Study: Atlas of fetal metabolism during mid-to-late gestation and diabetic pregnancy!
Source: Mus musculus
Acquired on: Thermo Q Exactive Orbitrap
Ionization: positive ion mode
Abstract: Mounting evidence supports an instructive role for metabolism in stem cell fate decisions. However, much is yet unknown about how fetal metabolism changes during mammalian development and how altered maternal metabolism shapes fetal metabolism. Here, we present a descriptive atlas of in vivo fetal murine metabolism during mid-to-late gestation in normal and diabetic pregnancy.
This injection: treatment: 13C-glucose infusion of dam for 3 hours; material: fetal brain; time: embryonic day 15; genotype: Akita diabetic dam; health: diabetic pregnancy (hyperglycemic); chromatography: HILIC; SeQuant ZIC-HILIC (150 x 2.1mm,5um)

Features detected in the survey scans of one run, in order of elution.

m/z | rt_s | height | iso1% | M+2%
294.5969 | 306 | 3.3e4 | - | -
129.0654 | 306 | 2.9e4 | - | -
310.1740 | 306 | 2.8e4 | - | -
310.1477 | 306 | 2.6e4 | - | -
227.1125 | 306 | 2.5e4 | - | -
436.1155 | 306 | 2.4e4 | - | -
274.1742 | 306 | 2.3e4 | - | -
449.1031 | 306 | 2.2e4 | - | -
186.1227 | 306 | 2.1e4 | - | -
221.0908 | 306 | 2.1e4 | - | -
143.0719 | 306 | 1.8e4 | - | -
164.0909 | 309 | 9.1e4 | - | -
212.1023 | 309 | 8.8e4 | - | -
184.0706 | 309 | 8.8e4 | - | -
382.1981 | 309 | 5.6e4 | - | -
205.0858 | 309 | 5.6e4 | - | -
180.0856 | 309 | 4.9e4 | - | -
261.0829 | 309 | 4.5e4 | - | -
336.1745 | 309 | 4.2e4 | - | -
443.2258 | 309 | 4.2e4 | - | -
409.1694 | 309 | 3.4e4 | - | -
404.9823 | 309 | 2.1e4 | - | -
150.0212 | 309 | 2.0e4 | - | -
365.2046 | 309 | 2.0e4 | - | -
261.1428 | 312 | 2.0e5 | - | -
245.1593 | 312 | 1.9e5 | 12 | -
139.0493 | 312 | 1.0e5 | - | -
445.0583 | 312 | 9.6e4 | - | -
239.0066 | 312 | 7.9e4 | - | -
371.1555 | 312 | 7.2e4 | - | -
367.1476 | 312 | 4.7e4 | - | -
483.1166 | 312 | 3.6e4 | - | -
246.1322 | 312 | 3.1e4 | - | -
275.1581 | 312 | 2.4e4 | - | -
450.0928 | 312 | 2.4e4 | - | -
509.1124 | 312 | 2.2e4 | - | -
188.0546 | 312 | 2.1e4 | - | -
257.1226 | 312 | 2.1e4 | - | -
410.1209 | 312 | 2.1e4 | - | -
428.0777 | 312 | 2.0e4 | - | -
151.0956 | 312 | 1.7e4 | - | -
134.0759 | 312 | 1.4e4 | - | -
218.0775 | 315 | 2.4e5 | - | -
245.0146 | 315 | 8.5e4 | - | -
295.1269 | 315 | 7.6e4 | - | -
147.0756 | 315 | 7.5e4 | - | -
327.0059 | 315 | 6.7e4 | - | -
301.0094 | 315 | 6.1e4 | - | -
279.0279 | 315 | 5.2e4 | - | -
132.0649 | 315 | 5.1e4 | - | -
645.1024 | 315 | 4.7e4 | - | -
199.0624 | 315 | 3.7e4 | - | -
119.0699 | 315 | 3.6e4 | - | -
656.1446 | 315 | 3.4e4 | - | -
456.1009 | 315 | 3.3e4 | - | -
205.1733 | 315 | 3.1e4 | - | -
138.0719 | 315 | 2.9e4 | - | -
134.1338 | 315 | 2.8e4 | - | -
512.0960 | 315 | 2.5e4 | - | -
146.0262 | 315 | 2.3e4 | - | -
100.1120 | 315 | 2.2e4 | - | -
232.0929 | 315 | 2.1e4 | - | -
232.1166 | 315 | 2.1e4 | - | -
160.0596 | 315 | 1.7e4 | - | -
444.1350 | 319 | 2.2e5 | 16 | -
234.0957 | 319 | 1.1e5 | - | -
116.1067 | 319 | 6.8e4 | - | -
306.1638 | 319 | 4.1e4 | - | -
139.0171 | 319 | 3.9e4 | - | -
406.1791 | 319 | 3.8e4 | - | -
448.1799 | 319 | 3.8e4 | - | -
212.0107 | 319 | 3.6e4 | - | -
322.0505 | 319 | 3.1e4 | - | -
538.0925 | 319 | 3.1e4 | - | -
206.0654 | 319 | 3.1e4 | - | -
212.1356 | 319 | 3.0e4 | - | -
244.1166 | 319 | 2.9e4 | - | -
467.0396 | 319 | 2.4e4 | - | -
156.0646 | 319 | 2.3e4 | - | -
143.0807 | 319 | 2.2e4 | - | -
158.0439 | 322 | 1.6e5 | - | -
212.0614 | 322 | 1.5e5 | - | -
212.0833 | 322 | 1.5e5 | - | -
348.1396 | 322 | 1.0e5 | - | -
204.0856 | 322 | 8.9e4 | - | -
278.1327 | 322 | 5.7e4 | - | -
212.0504 | 322 | 3.9e4 | - | -
322.1588 | 322 | 3.0e4 | - | -
466.1168 | 322 | 3.0e4 | - | -
380.1890 | 322 | 2.8e4 | - | -
238.1270 | 322 | 2.6e4 | - | -
138.0375 | 322 | 2.0e4 | - | -
172.0707 | 322 | 1.8e4 | - | -
264.1061 | 322 | 1.7e4 | - | -
435.2055 | 322 | 1.6e4 | - | -
226.1060 | 322 | 1.6e4 | - | -
354.2826 | 322 | 1.6e4 | - | -
169.1214 | 322 | 1.5e4 | - | -
278.1217 | 325 | 1.4e5 | - | -
224.1115 | 325 | 1.3e5 | - | -
